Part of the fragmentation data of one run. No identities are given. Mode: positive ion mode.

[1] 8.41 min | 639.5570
121.015; 7% | 137.009; 19% | 153.003; 29% | 155.020; 25% | 171.014; 100% | 307.261; 25% | 391.307; 37% | 407.301; 11% | 611.523; 8% | 639.556; 58%

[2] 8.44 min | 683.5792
171.014; 19% | 353.281; 100% | 354.284; 29% | 359.282; 57% | 359.783; 28% | 368.286; 62% | 368.789; 43% | 369.288; 14% | 391.306; 16% | 643.587; 13%

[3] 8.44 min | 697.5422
353.266; 32% | 354.266; 7% | 367.264; 100% | 368.270; 23% | 369.280; 35% | 370.279; 9% | 695.434; 5%

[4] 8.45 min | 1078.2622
299.064; 19% | 355.071; 45% | 356.067; 17% | 357.068; 26% | 358.069; 12% | 359.031; 16% | 360.028; 16% | 371.101; 18% | 431.085; 16% | 1078.265; 100%

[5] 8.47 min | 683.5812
171.015; 13% | 350.278; 12% | 353.285; 100% | 354.287; 24% | 359.283; 42% | 359.782; 27% | 368.286; 55% | 368.788; 34% | 369.289; 12% | 391.303; 13%

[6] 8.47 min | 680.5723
221.150; 14% | 242.145; 12% | 350.278; 14% | 353.284; 100% | 354.287; 14% | 359.281; 58% | 359.784; 39% | 368.286; 93% | 368.788; 43% | 369.287; 16%

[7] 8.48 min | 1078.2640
299.063; 13% | 355.071; 24% | 356.070; 21% | 357.067; 18% | 358.068; 9% | 359.030; 11% | 372.101; 12% | 373.103; 9% | 447.119; 12% | 1078.267; 100%

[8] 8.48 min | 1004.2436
299.064; 10% | 300.058; 13% | 355.072; 15% | 356.075; 24% | 357.068; 26% | 359.032; 15% | 429.088; 11% | 430.078; 9% | 431.085; 13% | 1004.243; 100%

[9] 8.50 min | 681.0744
350.276; 16% | 350.779; 10% | 353.285; 100% | 354.288; 19% | 359.282; 54% | 359.784; 30% | 360.283; 10% | 368.287; 69% | 368.788; 38% | 369.289; 14%

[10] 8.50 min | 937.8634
194.998; 4% | 197.010; 9% | 198.990; 5% | 213.007; 11% | 229.002; 11% | 247.010; 5% | 435.275; 11% | 449.295; 9% | 450.294; 4% | 937.862; 100%

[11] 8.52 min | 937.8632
194.998; 5% | 197.012; 11% | 198.991; 8% | 213.008; 17% | 214.986; 9% | 229.002; 16% | 247.012; 10% | 435.279; 15% | 449.293; 8% | 937.860; 100%

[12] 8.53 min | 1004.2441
223.063; 12% | 299.062; 18% | 355.071; 24% | 356.071; 18% | 357.067; 11% | 359.025; 9% | 361.024; 10% | 371.099; 9% | 372.103; 11% | 1004.243; 100%

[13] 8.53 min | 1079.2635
355.069; 17% | 356.068; 14% | 357.063; 11% | 359.069; 6% | 361.030; 6% | 372.105; 8% | 373.096; 9% | 401.237; 6% | 1077.263; 98% | 1079.260; 100%

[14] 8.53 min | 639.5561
121.013; 10% | 137.009; 24% | 153.002; 37% | 155.019; 29% | 171.014; 100% | 172.016; 7% | 307.260; 38% | 391.306; 47% | 392.305; 7% | 639.558; 52%

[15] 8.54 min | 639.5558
121.013; 14% | 137.008; 23% | 153.003; 35% | 155.018; 35% | 171.014; 100% | 172.014; 8% | 307.262; 27% | 391.306; 46% | 407.301; 10% | 639.556; 51%

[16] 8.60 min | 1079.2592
301.055; 7% | 355.069; 11% | 356.072; 13% | 357.074; 9% | 359.030; 8% | 361.022; 13% | 374.093; 8% | 447.111; 7% | 1077.266; 100% | 1079.259; 100%

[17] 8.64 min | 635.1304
171.016; 5% | 301.066; 5% | 305.245; 24% | 306.247; 9% | 307.260; 8% | 356.075; 5% | 357.064; 12% | 632.447; 5% | 633.423; 8% | 635.130; 100%

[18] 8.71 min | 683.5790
171.014; 10% | 353.285; 100% | 354.287; 22% | 359.283; 21% | 359.784; 10% | 368.287; 26% | 368.789; 15% | 369.289; 7% | 391.306; 8% | 643.583; 7%

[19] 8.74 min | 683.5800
171.015; 10% | 353.285; 100% | 354.289; 25% | 359.282; 17% | 359.784; 8% | 368.287; 26% | 368.788; 12% | 369.289; 7% | 391.304; 9% | 643.586; 8%

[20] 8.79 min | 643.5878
121.013; 15% | 137.009; 29% | 153.004; 33% | 155.019; 34% | 171.014; 100% | 172.016; 12% | 391.307; 61% | 392.308; 21% | 393.307; 8% | 643.588; 34%

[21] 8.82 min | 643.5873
121.014; 14% | 137.008; 29% | 153.003; 32% | 155.019; 37% | 171.014; 100% | 172.014; 10% | 173.012; 7% | 391.306; 57% | 392.307; 19% | 643.589; 33%

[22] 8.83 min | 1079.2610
101.070; 5% | 301.057; 6% | 355.068; 10% | 356.079; 5% | 357.068; 12% | 358.069; 10% | 372.101; 5% | 373.098; 6% | 1077.266; 100% | 1079.265; 97%

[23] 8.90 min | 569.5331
131.094; 4% | 313.293; 5% | 317.250; 8% | 331.306; 6% | 569.533; 100%

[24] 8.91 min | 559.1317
223.065; 10% | 225.050; 9% | 227.041; 5% | 299.062; 7% | 300.061; 5% | 301.060; 12% | 355.071; 5% | 357.068; 16% | 358.068; 6% | 559.132; 100%

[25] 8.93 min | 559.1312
223.063; 10% | 225.046; 8% | 227.042; 7% | 287.007; 8% | 299.061; 9% | 300.061; 7% | 301.059; 14% | 356.069; 7% | 357.069; 14% | 559.131; 100%

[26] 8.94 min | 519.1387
149.046; 19% | 167.055; 30% | 225.043; 12% | 281.051; 18% | 283.030; 14% | 299.062; 100% | 300.064; 25% | 301.059; 9% | 344.977; 23% | 345.975; 9%

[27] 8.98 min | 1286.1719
171.015; 11% | 391.307; 38% | 392.306; 10% | 643.588; 100% | 644.591; 48% | 645.586; 16% | 646.590; 6% | 937.863; 19% | 938.863; 15% | 939.868; 8%

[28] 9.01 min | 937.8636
194.997; 5% | 197.011; 14% | 198.991; 7% | 213.007; 11% | 229.003; 13% | 232.997; 5% | 247.012; 8% | 435.277; 8% | 449.293; 6% | 937.864; 100%

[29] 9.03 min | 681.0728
353.285; 100% | 354.287; 14% | 359.281; 10% | 368.287; 9% | 368.790; 6%

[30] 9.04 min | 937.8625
194.995; 3% | 197.012; 13% | 198.992; 4% | 210.992; 3% | 213.006; 12% | 214.985; 5% | 229.001; 10% | 435.280; 10% | 449.296; 8% | 937.862; 100%

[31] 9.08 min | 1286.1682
171.013; 7% | 391.307; 36% | 392.308; 9% | 393.309; 6% | 643.587; 100% | 644.591; 57% | 645.591; 22% | 937.863; 20% | 938.870; 12% | 939.866; 7%

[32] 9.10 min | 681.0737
353.285; 100% | 354.288; 16% | 359.282; 5% | 368.288; 10% | 368.789; 5% | 391.305; 4%

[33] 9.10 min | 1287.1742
171.013; 7% | 391.307; 33% | 392.311; 8% | 643.589; 100% | 644.591; 45% | 645.590; 17% | 646.587; 4% | 937.864; 23% | 938.864; 21% | 939.864; 7%

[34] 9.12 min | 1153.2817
223.062; 11% | 299.062; 14% | 355.068; 13% | 356.069; 16% | 357.071; 16% | 358.065; 11% | 372.101; 11% | 430.091; 9% | 1151.281; 84% | 1153.279; 100%

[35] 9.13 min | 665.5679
121.015; 18% | 137.007; 31% | 153.003; 43% | 155.019; 42% | 171.014; 100% | 391.306; 68% | 392.310; 20% | 643.589; 52% | 644.592; 24% | 665.566; 17%

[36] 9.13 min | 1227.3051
239.097; 9% | 299.061; 11% | 355.075; 22% | 356.070; 12% | 357.071; 23% | 359.027; 12% | 372.101; 9% | 431.093; 9% | 1225.302; 76% | 1227.294; 100%

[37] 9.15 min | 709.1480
299.064; 8% | 331.303; 6% | 353.283; 10% | 355.071; 5% | 357.068; 10% | 358.074; 4% | 381.317; 10% | 705.510; 5% | 707.508; 15% | 709.149; 100%

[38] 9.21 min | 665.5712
121.013; 21% | 137.008; 34% | 153.003; 40% | 155.019; 37% | 171.014; 100% | 391.306; 74% | 392.308; 22% | 643.588; 43% | 663.484; 26% | 665.569; 25%

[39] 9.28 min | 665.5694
121.013; 15% | 137.008; 24% | 153.003; 38% | 155.019; 32% | 171.014; 100% | 391.306; 53% | 392.309; 22% | 643.588; 38% | 644.598; 16% | 663.480; 24%

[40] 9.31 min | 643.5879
121.013; 13% | 137.008; 31% | 153.004; 34% | 155.019; 33% | 171.014; 100% | 172.014; 9% | 173.011; 8% | 391.307; 50% | 392.309; 17% | 643.586; 25%

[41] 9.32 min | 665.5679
121.013; 20% | 137.008; 25% | 153.004; 38% | 155.019; 30% | 171.014; 100% | 391.305; 55% | 392.308; 20% | 643.587; 38% | 644.590; 19% | 665.570; 18%

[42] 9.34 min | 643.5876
121.012; 13% | 137.009; 31% | 139.025; 8% | 153.003; 41% | 155.019; 37% | 171.014; 100% | 172.014; 11% | 391.306; 60% | 392.308; 21% | 643.585; 34%

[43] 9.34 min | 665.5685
137.009; 35% | 153.003; 34% | 155.018; 33% | 171.014; 100% | 391.307; 80% | 392.309; 19% | 643.586; 27% | 644.593; 18% | 663.482; 17% | 665.568; 22%

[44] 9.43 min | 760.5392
273.927; 6% | 275.903; 4% | 429.284; 100% | 430.285; 27% | 431.278; 14% | 757.458; 4%

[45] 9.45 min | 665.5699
121.014; 14% | 137.008; 30% | 153.003; 40% | 155.019; 42% | 171.014; 100% | 391.307; 87% | 392.309; 12% | 643.588; 50% | 644.593; 21% | 665.569; 33%

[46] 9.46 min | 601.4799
321.238; 28% | 322.245; 9% | 598.398; 6% | 598.566; 16% | 599.413; 17% | 599.459; 8% | 601.482; 100%

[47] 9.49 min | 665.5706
121.014; 13% | 137.008; 30% | 153.003; 31% | 155.019; 23% | 171.014; 100% | 391.307; 64% | 392.307; 21% | 643.588; 39% | 644.588; 18% | 665.571; 29%

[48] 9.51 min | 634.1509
223.065; 5% | 225.060; 4% | 287.006; 4% | 299.065; 4% | 300.064; 4% | 301.059; 5% | 356.073; 6% | 357.069; 12% | 358.068; 8% | 634.151; 100%

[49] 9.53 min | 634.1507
223.063; 7% | 285.007; 8% | 287.009; 6% | 300.063; 9% | 301.060; 8% | 356.071; 8% | 357.071; 11% | 358.072; 8% | 359.067; 7% | 634.150; 100%

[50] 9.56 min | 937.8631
197.012; 8% | 210.991; 3% | 213.007; 9% | 214.985; 4% | 229.002; 11% | 247.013; 6% | 435.277; 10% | 436.283; 5% | 449.294; 7% | 937.863; 100%

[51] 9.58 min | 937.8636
179.001; 4% | 197.013; 10% | 198.991; 5% | 213.007; 13% | 214.986; 5% | 229.001; 14% | 247.013; 7% | 435.275; 8% | 449.293; 9% | 937.862; 100%

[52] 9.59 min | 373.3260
61.010; 8% | 95.016; 7% | 117.071; 9% | 131.089; 7% | 285.012; 17% | 313.295; 6% | 330.322; 8% | 331.306; 10% | 355.318; 11% | 373.326; 100%

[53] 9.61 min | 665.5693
121.014; 16% | 137.008; 32% | 153.003; 48% | 155.019; 38% | 171.015; 100% | 391.307; 61% | 392.309; 25% | 643.586; 30% | 644.593; 21% | 665.568; 37%

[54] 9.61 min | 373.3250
61.011; 7% | 95.017; 14% | 113.078; 8% | 117.072; 8% | 147.083; 9% | 285.008; 17% | 313.293; 12% | 331.298; 11% | 355.309; 9% | 373.325; 100%

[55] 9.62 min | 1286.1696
391.306; 26% | 392.306; 8% | 643.588; 100% | 644.592; 48% | 645.592; 16% | 937.865; 18% | 938.865; 17% | 939.868; 7%

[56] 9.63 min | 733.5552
453.314; 13% | 454.317; 6% | 730.474; 14% | 730.977; 12% | 731.501; 25% | 733.559; 100%

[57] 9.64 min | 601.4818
197.010; 3% | 213.004; 3% | 217.124; 5% | 229.000; 4% | 321.238; 22% | 322.245; 8% | 437.283; 3% | 599.414; 11% | 601.479; 100%

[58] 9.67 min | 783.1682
223.063; 10% | 225.044; 10% | 299.064; 16% | 300.062; 11% | 301.060; 10% | 355.069; 14% | 356.070; 11% | 357.069; 9% | 393.297; 15% | 783.166; 100%

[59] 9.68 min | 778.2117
223.063; 82% | 225.043; 35% | 299.061; 92% | 300.062; 31% | 355.071; 100% | 356.070; 45% | 359.029; 44% | 371.102; 25% | 429.089; 28% | 430.090; 22%

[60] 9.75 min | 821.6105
307.267; 4% | 541.374; 5% | 818.542; 5% | 819.537; 6% | 821.612; 100%

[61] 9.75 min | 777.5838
299.059; 6% | 355.068; 9% | 497.340; 6% | 774.498; 5% | 775.001; 6% | 775.516; 5% | 777.583; 100%

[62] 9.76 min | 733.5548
307.260; 5% | 453.319; 8% | 730.476; 10% | 731.499; 9% | 733.559; 100%

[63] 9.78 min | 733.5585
453.321; 13% | 454.318; 5% | 730.501; 8% | 731.001; 5% | 731.527; 8% | 733.557; 100%

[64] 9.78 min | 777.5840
299.063; 5% | 497.342; 5% | 775.013; 4% | 775.550; 4% | 777.583; 100%

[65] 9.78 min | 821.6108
818.526; 10% | 819.589; 6% | 821.611; 100%

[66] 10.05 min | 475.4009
121.012; 20% | 137.007; 22% | 153.005; 27% | 155.018; 27% | 157.008; 6% | 171.013; 100% | 172.016; 13% | 223.116; 7% | 239.114; 10% | 391.313; 7%

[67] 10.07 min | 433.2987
194.996; 44% | 197.012; 90% | 198.991; 49% | 213.006; 100% | 214.985; 59% | 229.001; 79% | 232.997; 25% | 247.012; 61% | 267.089; 31% | 433.299; 35%

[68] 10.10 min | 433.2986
180.980; 34% | 194.995; 48% | 197.012; 83% | 198.991; 54% | 213.006; 95% | 214.986; 65% | 229.002; 100% | 232.998; 31% | 247.012; 49% | 267.092; 37%

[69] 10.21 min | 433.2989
194.996; 43% | 197.012; 97% | 198.992; 56% | 213.006; 98% | 214.987; 65% | 229.001; 100% | 232.996; 32% | 247.012; 50% | 267.090; 31% | 433.298; 26%

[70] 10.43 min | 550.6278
282.280; 12% | 296.258; 8% | 299.302; 4% | 313.284; 5% | 550.630; 100%

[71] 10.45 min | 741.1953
149.045; 24% | 167.055; 38% | 225.043; 24% | 239.094; 32% | 299.062; 100% | 300.062; 25% | 355.071; 18% | 359.029; 58% | 360.029; 18% | 415.037; 24%

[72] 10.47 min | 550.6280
296.253; 4% | 550.626; 100%

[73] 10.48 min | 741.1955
149.045; 25% | 167.055; 38% | 225.043; 24% | 239.095; 30% | 299.062; 100% | 300.063; 27% | 355.070; 18% | 359.029; 55% | 360.029; 17% | 415.037; 22%

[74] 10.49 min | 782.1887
223.063; 5% | 299.064; 6% | 300.063; 5% | 301.060; 6% | 355.067; 7% | 356.071; 8% | 357.069; 10% | 358.071; 5% | 361.026; 6% | 782.189; 100%

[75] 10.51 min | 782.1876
299.062; 8% | 301.057; 8% | 355.072; 7% | 356.071; 11% | 357.068; 17% | 358.071; 6% | 359.026; 6% | 360.026; 6% | 361.027; 7% | 782.188; 100%

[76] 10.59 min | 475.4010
121.014; 16% | 137.008; 25% | 153.003; 37% | 155.019; 30% | 171.014; 100% | 172.012; 9% | 223.115; 12% | 239.115; 8% | 391.306; 13% | 473.340; 7%

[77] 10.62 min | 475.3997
121.012; 10% | 137.006; 26% | 153.004; 37% | 155.020; 12% | 171.015; 100% | 172.017; 9% | 173.011; 16% | 223.116; 21% | 391.310; 10% | 475.404; 12%

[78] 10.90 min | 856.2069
299.060; 15% | 301.059; 14% | 355.070; 28% | 356.072; 21% | 357.069; 33% | 358.070; 14% | 359.030; 13% | 361.026; 14% | 373.099; 14% | 856.207; 100%

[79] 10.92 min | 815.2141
149.045; 21% | 167.055; 37% | 225.043; 29% | 239.095; 60% | 285.010; 32% | 299.062; 84% | 300.062; 21% | 355.070; 100% | 356.071; 32% | 359.029; 38%

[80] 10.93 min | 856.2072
223.064; 11% | 299.063; 17% | 300.062; 11% | 301.058; 11% | 355.071; 27% | 356.070; 23% | 357.069; 30% | 359.029; 14% | 361.027; 14% | 856.207; 100%

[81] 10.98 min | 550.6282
282.280; 4% | 550.630; 100%

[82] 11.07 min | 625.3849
477.990; 5% | 540.005; 12% | 558.016; 5% | 622.029; 100% | 623.031; 25%

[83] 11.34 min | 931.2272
299.060; 13% | 301.060; 14% | 355.069; 27% | 356.069; 27% | 357.068; 38% | 358.068; 17% | 372.102; 13% | 373.102; 18% | 929.223; 100% | 931.221; 78%

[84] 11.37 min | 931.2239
299.062; 9% | 355.070; 16% | 356.071; 17% | 357.068; 23% | 358.069; 9% | 361.027; 8% | 373.099; 8% | 431.086; 9% | 929.226; 100% | 931.225; 70%

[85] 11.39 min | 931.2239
299.062; 7% | 355.071; 16% | 356.070; 14% | 357.069; 20% | 358.067; 9% | 361.027; 7% | 373.100; 8% | 431.085; 8% | 929.226; 100% | 931.225; 84%

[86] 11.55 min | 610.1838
167.056; 29% | 239.095; 41% | 285.009; 54% | 299.061; 49% | 300.063; 21% | 355.072; 100% | 356.070; 46% | 357.067; 31% | 415.040; 17% | 418.997; 23%

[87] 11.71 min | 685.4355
685.435; 100%

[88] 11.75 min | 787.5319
123.093; 10% | 124.087; 100% | 125.083; 37% | 495.265; 10% | 551.329; 11% | 552.332; 5% | 607.392; 12% | 608.391; 6% | 663.455; 13% | 664.460; 6%

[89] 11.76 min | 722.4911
495.267; 24% | 496.270; 7% | 551.328; 26% | 552.333; 9% | 607.391; 26% | 608.395; 9% | 663.453; 17% | 664.457; 7% | 685.436; 100% | 686.439; 26%

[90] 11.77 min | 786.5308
123.092; 9% | 124.087; 100% | 125.082; 38% | 495.269; 9% | 551.330; 12% | 552.333; 6% | 607.389; 12% | 608.393; 6% | 663.452; 10% | 783.057; 5%

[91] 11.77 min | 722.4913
495.268; 23% | 496.269; 9% | 551.329; 32% | 552.331; 13% | 607.391; 28% | 608.391; 9% | 663.454; 17% | 664.453; 8% | 685.436; 100% | 686.443; 25%

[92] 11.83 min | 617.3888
415.971; 25% | 455.991; 21% | 475.988; 19% | 477.991; 34% | 540.006; 100% | 558.015; 34% | 615.579; 77% | 617.392; 83%

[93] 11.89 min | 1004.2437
299.062; 15% | 355.072; 27% | 356.070; 20% | 357.070; 18% | 359.028; 10% | 361.028; 11% | 371.102; 12% | 372.101; 10% | 373.100; 10% | 1004.244; 100%

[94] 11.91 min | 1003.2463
299.062; 28% | 355.071; 58% | 356.070; 33% | 357.068; 30% | 359.029; 19% | 371.101; 25% | 372.102; 18% | 373.098; 14% | 429.089; 19% | 1003.244; 100%

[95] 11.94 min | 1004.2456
299.062; 16% | 355.070; 29% | 356.071; 22% | 357.068; 28% | 359.029; 11% | 361.027; 10% | 372.103; 10% | 373.097; 13% | 431.088; 10% | 1004.245; 100%

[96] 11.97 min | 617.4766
540.009; 7% | 559.517; 100% | 560.520; 35%

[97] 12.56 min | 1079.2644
299.063; 8% | 301.062; 8% | 355.071; 13% | 356.075; 11% | 357.072; 12% | 359.068; 5% | 361.025; 6% | 373.096; 7% | 1077.264; 87% | 1079.262; 100%

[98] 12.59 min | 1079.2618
299.062; 12% | 300.062; 7% | 355.070; 15% | 356.071; 13% | 357.068; 20% | 358.071; 9% | 371.102; 10% | 373.102; 12% | 1077.262; 100% | 1079.262; 96%

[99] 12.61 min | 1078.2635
299.061; 14% | 355.071; 28% | 356.070; 20% | 357.069; 29% | 358.067; 13% | 359.031; 17% | 371.103; 15% | 373.097; 15% | 429.090; 13% | 1078.265; 100%

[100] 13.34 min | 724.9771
582.016; 8% | 602.017; 6% | 681.955; 12% | 683.956; 5% | 701.961; 100% | 702.968; 10% | 703.962; 38% | 711.960; 5% | 713.958; 5% | 724.971; 4%

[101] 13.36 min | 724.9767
582.013; 7% | 681.955; 13% | 683.954; 5% | 701.961; 100% | 702.965; 15% | 703.957; 43% | 704.959; 5% | 711.954; 7%

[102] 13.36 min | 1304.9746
701.960; 100% | 702.965; 12% | 703.960; 44% | 704.960; 6% | 1304.973; 13%

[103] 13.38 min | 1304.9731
701.961; 100% | 702.964; 12% | 703.959; 44% | 704.962; 5% | 711.961; 6% | 1304.977; 12%

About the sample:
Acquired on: maXis
Run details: run type: blank; method: C18 RP-UHPLC, maXis Impact HD, ESI positive
Dataset: Sytem wide MS class 2018 Food group 5 tea
MassIVE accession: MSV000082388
